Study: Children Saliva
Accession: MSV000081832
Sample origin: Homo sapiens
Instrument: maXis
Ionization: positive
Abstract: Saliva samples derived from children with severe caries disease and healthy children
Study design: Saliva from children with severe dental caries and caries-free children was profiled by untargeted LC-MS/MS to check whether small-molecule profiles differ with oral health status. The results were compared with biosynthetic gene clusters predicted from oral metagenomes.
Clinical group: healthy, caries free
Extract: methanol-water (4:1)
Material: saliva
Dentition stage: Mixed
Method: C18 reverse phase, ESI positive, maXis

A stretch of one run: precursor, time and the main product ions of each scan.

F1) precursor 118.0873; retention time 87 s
* 117.954(12)
* 118.087(100)
* 118.421(4)

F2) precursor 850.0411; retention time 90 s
* 215.973(9)
* 228.123(8)
* 299.934(8)
* 310.890(8)
* 358.936(17)
* 372.769(13)
* 451.953(16)
* 538.774(7)
* 563.964(4)
* 577.526(10)
* 595.530(8)
* 609.729(11)
* 625.001(11)
* 644.600(11)
* 697.903(9)
* 722.665(5)
* 731.694(6)
* 807.994(100)
* 808.990(26)
* 850.052(41)

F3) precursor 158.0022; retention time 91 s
* 106.998(62)
* 107.997(55)
* 116.975(100)
* 135.951(24)
* 141.091(34)
* 154.158(5)
* 158.006(35)

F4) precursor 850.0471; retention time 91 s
* 226.109(16)
* 317.941(15)
* 339.938(15)
* 478.756(9)
* 495.162(8)
* 514.763(14)
* 523.954(5)
* 582.369(15)
* 583.989(6)
* 605.849(9)
* 612.010(9)
* 627.975(9)
* 644.004(5)
* 675.988(6)
* 702.978(9)
* 774.528(9)
* 807.855(6)
* 808.003(100)
* 809.004(17)
* 810.015(7)
* 810.464(6)
* 850.054(53)

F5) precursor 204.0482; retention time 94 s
* 83.090(10)
* 100.930(9)
* 104.057(9)
* 105.974(2)
* 153.014(11)
* 153.973(7)
* 163.929(8)
* 167.102(5)
* 174.115(18)
* 184.939(7)
* 184.968(8)
* 186.115(12)
* 186.955(20)
* 187.027(27)
* 204.048(100)

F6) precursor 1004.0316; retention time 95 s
* 143.049(14)
* 651.719(6)
* 685.736(7)
* 708.848(9)
* 801.000(5)
* 815.762(6)
* 831.476(5)
* 875.383(8)
* 897.706(6)
* 912.657(6)
* 922.988(7)
* 943.987(100)
* 944.940(11)
* 944.987(27)
* 946.027(4)
* 957.979(10)

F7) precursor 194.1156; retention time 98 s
* 117.091(24)
* 135.040(100)
* 151.088(39)

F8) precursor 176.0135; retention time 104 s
* 116.977(12)
* 124.998(10)
* 142.933(10)
* 158.002(100)
* 158.966(11)
* 159.004(11)
* 173.956(4)
* 176.016(9)

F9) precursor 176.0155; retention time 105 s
* 106.992(11)
* 107.995(11)
* 108.937(8)
* 126.006(9)
* 134.986(9)
* 158.003(100)
* 159.097(5)
* 169.975(11)

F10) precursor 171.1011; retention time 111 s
* 130.008(12)
* 141.042(18)
* 151.046(20)
* 153.093(13)
* 153.960(19)
* 171.099(100)

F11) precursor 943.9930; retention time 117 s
* 311.187(8)
* 329.195(12)
* 345.191(5)
* 388.921(8)
* 486.772(14)
* 601.788(8)
* 637.885(6)
* 673.168(8)
* 673.761(7)
* 684.791(5)
* 720.976(4)
* 761.495(7)
* 831.096(7)
* 926.227(4)
* 943.989(100)

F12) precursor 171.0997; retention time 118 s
* 148.017(16)
* 150.011(11)
* 153.086(8)
* 171.099(100)

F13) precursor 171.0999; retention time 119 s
* 125.097(14)
* 130.003(9)
* 131.929(12)
* 171.099(100)

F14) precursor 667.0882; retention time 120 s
* 227.857(5)
* 228.113(7)
* 232.920(5)
* 269.928(5)
* 270.835(6)
* 310.994(4)
* 320.192(7)
* 347.326(9)
* 389.996(6)
* 411.980(5)
* 433.981(6)
* 455.994(6)
* 456.999(5)
* 468.750(6)
* 539.976(9)
* 540.012(18)
* 550.810(7)
* 622.034(100)
* 623.028(11)

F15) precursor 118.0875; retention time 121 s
* 118.086(100)

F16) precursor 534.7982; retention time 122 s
* 101.068(65)
* 155.080(100)
* 167.118(59)
* 225.152(38)
* 244.126(48)
* 252.232(16)
* 252.256(14)
* 279.221(14)
* 281.142(62)
* 283.183(23)
* 312.179(67)
* 391.963(35)
* 398.428(12)
* 406.008(35)
* 408.823(26)
* 435.777(47)
* 457.769(84)
* 477.265(32)
* 487.352(35)
* 505.201(62)
* 512.077(33)
* 517.201(37)
* 517.847(25)

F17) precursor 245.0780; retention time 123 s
* 76.050(11)
* 169.991(12)
* 186.116(16)
* 187.001(18)
* 187.025(42)
* 189.025(12)
* 204.048(100)
* 205.052(12)
* 213.111(13)
* 221.094(15)

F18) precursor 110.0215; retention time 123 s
* 77.999(39)
* 81.522(34)
* 89.506(69)
* 97.505(31)
* 98.512(100)
* 110.021(56)

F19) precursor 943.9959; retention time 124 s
* 399.985(12)
* 494.847(18)
* 611.961(18)
* 624.965(10)
* 689.334(3)
* 690.929(14)
* 721.740(6)
* 724.907(12)
* 776.484(17)
* 794.054(13)
* 887.905(7)
* 943.993(100)

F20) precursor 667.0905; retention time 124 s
* 246.920(5)
* 247.929(9)
* 253.973(7)
* 261.951(8)
* 296.941(10)
* 311.954(9)
* 384.952(7)
* 393.245(10)
* 393.976(9)
* 413.977(7)
* 414.977(6)
* 453.871(12)
* 482.931(5)
* 528.046(6)
* 540.002(7)
* 563.775(4)
* 572.190(10)
* 604.990(10)
* 622.025(100)
* 622.245(8)
* 623.037(16)
* 624.047(9)
* 633.106(6)
* 637.103(5)

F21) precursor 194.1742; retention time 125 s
* 88.952(88)
* 138.071(75)
* 152.940(52)
* 169.962(34)
* 172.978(75)
* 177.127(57)
* 194.174(100)

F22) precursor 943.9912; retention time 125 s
* 332.983(6)
* 470.742(14)
* 535.873(14)
* 711.058(10)
* 736.220(18)
* 764.333(5)
* 778.953(19)
* 834.735(11)
* 842.588(9)
* 943.990(100)

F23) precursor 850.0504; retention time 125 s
* 217.963(12)
* 229.130(29)
* 255.102(14)
* 320.911(13)
* 339.933(4)
* 348.911(15)
* 356.977(15)
* 402.695(25)
* 467.121(11)
* 472.454(12)
* 564.989(5)
* 638.029(11)
* 671.844(8)
* 677.986(10)
* 693.976(12)
* 695.790(6)
* 721.796(10)
* 745.044(12)
* 792.912(10)
* 807.996(100)
* 808.633(6)
* 808.999(28)
* 810.021(6)
* 850.052(49)

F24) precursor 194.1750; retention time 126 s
* 135.044(64)
* 149.123(100)
* 163.073(66)
* 194.176(45)

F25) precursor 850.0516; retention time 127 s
* 228.118(13)
* 230.025(9)
* 317.942(18)
* 337.926(12)
* 345.927(12)
* 357.955(10)
* 359.940(17)
* 382.913(15)
* 431.944(7)
* 451.810(7)
* 524.865(9)
* 543.959(10)
* 586.978(13)
* 600.815(5)
* 644.640(7)
* 675.970(13)
* 696.975(13)
* 721.276(10)
* 795.785(7)
* 807.996(100)
* 808.328(13)
* 808.994(34)
* 810.026(10)
* 850.044(67)

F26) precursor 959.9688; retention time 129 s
* 171.100(15)
* 228.123(17)
* 280.965(22)
* 315.953(12)
* 390.893(15)
* 399.169(20)
* 411.982(4)
* 472.796(12)
* 517.038(13)
* 525.935(14)
* 545.948(13)
* 660.877(11)
* 669.683(8)
* 723.350(29)
* 783.821(8)
* 790.009(16)
* 801.299(13)
* 819.784(11)
* 825.999(13)
* 843.704(11)
* 855.862(10)
* 872.647(22)
* 921.993(17)
* 922.053(10)
* 959.963(100)

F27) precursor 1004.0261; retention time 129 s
* 470.082(16)
* 624.793(9)
* 638.856(7)
* 648.936(22)
* 677.960(10)
* 682.704(10)
* 704.886(8)
* 768.776(6)
* 819.741(13)
* 943.912(12)
* 943.990(100)
* 944.741(7)
* 944.968(12)
* 945.982(13)
* 966.628(14)
* 985.013(11)

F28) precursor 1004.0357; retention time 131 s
* 443.979(14)
* 520.504(19)
* 720.901(5)
* 808.568(5)
* 909.674(6)
* 922.042(7)
* 943.991(100)
* 944.999(38)
* 949.816(4)
* 982.929(8)
* 986.053(16)
* 986.987(7)

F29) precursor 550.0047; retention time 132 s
* 95.010(40)
* 113.968(54)
* 115.961(32)
* 133.962(13)
* 226.117(39)
* 260.837(27)
* 348.095(34)
* 410.294(30)
* 413.945(11)
* 419.822(13)
* 519.015(43)
* 526.998(100)
* 528.497(32)
* 548.049(33)
* 549.999(41)

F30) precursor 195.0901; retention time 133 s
* 124.969(18)
* 125.059(17)
* 133.080(23)
* 136.925(14)
* 153.028(15)
* 171.972(15)
* 195.086(100)

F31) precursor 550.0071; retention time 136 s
* 326.037(29)
* 331.224(20)
* 337.837(11)
* 348.166(10)
* 350.932(24)
* 369.269(20)
* 371.104(16)
* 409.792(13)
* 429.941(21)
* 433.939(31)
* 470.980(30)
* 487.805(5)
* 488.065(7)
* 490.956(14)
* 518.094(34)
* 526.996(100)
* 527.519(10)

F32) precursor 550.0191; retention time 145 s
* 248.038(30)
* 279.225(28)
* 324.070(19)
* 335.185(25)
* 427.355(36)
* 439.201(17)
* 468.933(11)
* 485.461(24)
* 499.221(26)
* 501.549(11)
* 505.831(26)
* 518.481(21)
* 526.992(100)
* 547.247(30)
* 547.291(24)
* 548.201(23)

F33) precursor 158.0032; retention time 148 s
* 95.972(21)
* 97.968(23)
* 106.989(19)
* 116.975(24)
* 116.982(30)
* 125.001(44)
* 128.957(26)
* 138.964(21)
* 139.925(23)
* 158.004(100)

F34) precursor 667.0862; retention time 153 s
* 270.988(7)
* 311.929(10)
* 331.961(5)
* 332.954(6)
* 333.862(4)
* 334.733(6)
* 336.947(7)
* 386.810(8)
* 425.963(7)
* 455.984(6)
* 475.987(5)
* 480.024(4)
* 518.932(7)
* 536.047(5)
* 540.019(18)
* 561.053(6)
* 570.865(7)
* 574.898(5)
* 622.026(100)
* 623.034(23)
* 624.027(5)

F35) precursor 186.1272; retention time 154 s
* 99.079(44)
* 127.091(40)
* 130.121(61)
* 140.106(50)
* 142.085(43)
* 158.127(41)
* 159.116(39)
* 163.117(54)
* 163.944(58)
* 168.100(100)

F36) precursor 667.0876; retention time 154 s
* 248.979(5)
* 254.916(6)
* 269.936(15)
* 314.942(5)
* 399.356(8)
* 454.912(6)
* 467.935(9)
* 540.000(9)
* 558.015(7)
* 585.996(7)
* 620.697(4)
* 621.943(7)
* 622.032(100)
* 623.028(19)

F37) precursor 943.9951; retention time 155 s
* 147.006(6)
* 341.190(11)
* 365.094(6)
* 395.854(8)
* 445.309(1)
* 447.232(4)
* 468.180(6)
* 477.246(5)
* 489.931(4)
* 494.083(2)
* 494.995(8)
* 502.997(5)
* 517.876(8)
* 581.430(11)
* 590.538(2)
* 695.878(4)
* 700.645(5)
* 773.871(6)
* 776.638(5)
* 780.685(3)
* 791.867(6)
* 794.763(4)
* 828.460(7)
* 837.697(10)
* 846.921(7)
* 881.021(6)
* 929.900(7)
* 943.990(100)

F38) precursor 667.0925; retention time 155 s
* 213.111(9)
* 266.989(8)
* 274.938(10)
* 289.944(12)
* 290.919(8)
* 391.972(8)
* 393.967(6)
* 399.851(5)
* 413.974(4)
* 415.994(6)
* 455.996(7)
* 457.056(5)
* 476.006(11)
* 481.122(9)
* 492.001(6)
* 503.048(7)
* 540.016(8)
* 589.994(8)
* 590.102(4)
* 594.672(5)
* 600.528(6)
* 602.017(5)
* 622.033(100)
* 623.064(9)
* 625.039(7)
* 626.770(7)
* 653.268(5)
* 657.284(5)

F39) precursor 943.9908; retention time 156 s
* 421.227(12)
* 518.962(18)
* 530.730(12)
* 699.975(10)
* 725.378(10)
* 738.079(18)
* 748.001(12)
* 753.279(9)
* 775.637(12)
* 845.936(11)
* 856.659(10)
* 891.655(12)
* 895.653(15)
* 902.877(12)
* 904.839(9)
* 922.927(6)
* 943.994(100)

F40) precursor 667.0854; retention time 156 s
* 216.982(7)
* 234.013(6)
* 234.082(10)
* 263.880(5)
* 269.949(6)
* 287.945(5)
* 291.916(6)
* 292.916(8)
* 297.063(7)
* 362.935(10)
* 393.979(8)
* 398.905(5)
* 408.941(5)
* 428.067(10)
* 449.990(7)
* 475.997(8)
* 476.997(5)
* 495.992(7)
* 528.065(5)
* 540.027(17)
* 558.025(5)
* 558.365(8)
* 584.292(7)
* 599.493(9)
* 614.009(6)
* 622.031(100)
* 623.029(19)
* 623.839(7)

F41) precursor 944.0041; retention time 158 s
* 412.116(100)
* 441.242(88)
* 452.956(66)
* 480.899(60)
* 569.979(93)
* 576.759(49)
* 580.039(48)
* 598.639(45)
* 634.116(88)
* 642.221(95)
* 662.313(85)
* 681.376(67)
* 737.879(56)
* 752.097(56)
* 769.972(56)
* 770.100(93)
* 801.017(26)
* 829.040(15)
* 843.822(47)
* 881.365(59)
* 904.927(74)

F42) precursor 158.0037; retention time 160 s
* 78.997(18)
* 97.006(6)
* 106.990(85)
* 114.092(19)
* 116.975(29)
* 125.004(46)
* 128.948(16)
* 141.958(15)
* 158.001(100)

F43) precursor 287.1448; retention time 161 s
* 79.019(10)
* 140.064(37)
* 155.020(32)
* 163.072(100)
* 165.086(46)
* 181.091(26)
* 195.097(98)
* 195.974(49)
* 223.092(26)
* 225.113(24)
* 228.113(35)
* 241.048(23)
* 241.210(49)
* 246.072(26)
* 257.123(13)
* 265.043(43)
* 285.212(15)
* 285.278(5)

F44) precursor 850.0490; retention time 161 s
* 248.930(22)
* 305.930(18)
* 323.007(11)
* 328.961(23)
* 339.943(28)
* 369.450(28)
* 423.061(21)
* 433.940(11)
* 537.859(20)
* 564.953(22)
* 603.929(11)
* 604.166(15)
* 619.316(16)
* 629.773(15)
* 635.977(17)
* 640.303(18)
* 658.868(17)
* 675.974(36)
* 676.316(14)
* 694.018(18)
* 728.916(11)
* 731.018(15)
* 760.788(23)
* 808.006(100)
* 808.980(14)
* 809.040(16)
* 823.739(17)
* 850.042(77)

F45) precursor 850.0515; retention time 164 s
* 115.036(27)
* 217.083(17)
* 337.960(18)
* 426.005(29)
* 454.963(29)
* 469.037(28)
* 484.240(18)
* 523.954(21)
* 540.936(8)
* 543.989(5)
* 585.141(8)
* 640.044(21)
* 662.230(14)
* 689.851(9)
* 734.886(10)
* 736.174(22)
* 751.329(18)
* 773.923(16)
* 791.333(10)
* 799.038(17)
* 807.995(100)
* 809.011(27)
* 846.316(19)
* 850.049(62)

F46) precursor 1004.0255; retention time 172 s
* 359.939(18)
* 427.212(13)
* 468.464(18)
* 476.082(21)
* 559.078(17)
* 668.753(10)
* 676.609(7)
* 686.104(13)
* 723.881(10)
* 795.474(27)
* 834.056(10)
* 844.284(16)
* 877.973(6)
* 891.242(13)
* 893.493(21)
* 943.988(100)
* 945.010(58)
* 960.726(9)
* 985.002(11)

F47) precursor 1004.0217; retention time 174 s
* 340.067(6)
* 360.208(11)
* 493.474(15)
* 519.002(7)
* 542.693(7)
* 565.959(6)
* 586.265(15)
* 615.856(6)
* 678.964(7)
* 756.627(7)
* 765.654(10)
* 789.259(8)
* 804.047(8)
* 817.957(10)
* 866.989(6)
* 910.793(9)
* 913.598(5)
* 943.882(10)
* 943.992(100)
* 944.997(12)

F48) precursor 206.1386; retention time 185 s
* 83.047(9)
* 84.965(14)
* 103.079(8)
* 188.128(11)
* 206.137(100)

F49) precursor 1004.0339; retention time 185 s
* 254.101(23)
* 451.784(8)
* 492.896(17)
* 498.891(14)
* 572.730(13)
* 625.923(15)
* 634.022(10)
* 690.515(9)
* 740.851(7)
* 776.996(6)
* 846.191(7)
* 851.962(5)
* 852.313(9)
* 860.661(14)
* 869.049(10)
* 872.604(10)
* 913.879(5)
* 919.611(5)
* 943.985(100)
* 944.125(12)
* 944.998(41)
* 945.946(20)
* 945.983(13)
* 950.387(13)
* 957.591(10)
* 957.944(6)
* 968.232(11)
* 1001.593(16)

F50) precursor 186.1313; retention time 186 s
* 99.064(30)
* 109.064(9)
* 141.960(18)
* 163.113(100)
* 164.117(22)
* 168.098(32)
* 171.100(26)

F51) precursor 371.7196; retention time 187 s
* 86.097(100)
* 106.048(72)
* 114.058(20)
* 126.091(21)
* 172.946(26)
* 183.158(21)
* 186.169(16)
* 187.102(26)
* 211.141(33)
* 212.143(47)
* 215.099(19)
* 219.136(15)
* 220.916(46)
* 244.914(8)
* 252.134(23)
* 261.105(20)
* 266.134(31)
* 300.189(31)
* 310.216(26)
* 312.155(21)
* 312.179(34)
* 319.996(43)
* 329.235(9)
* 351.173(17)
* 361.014(12)
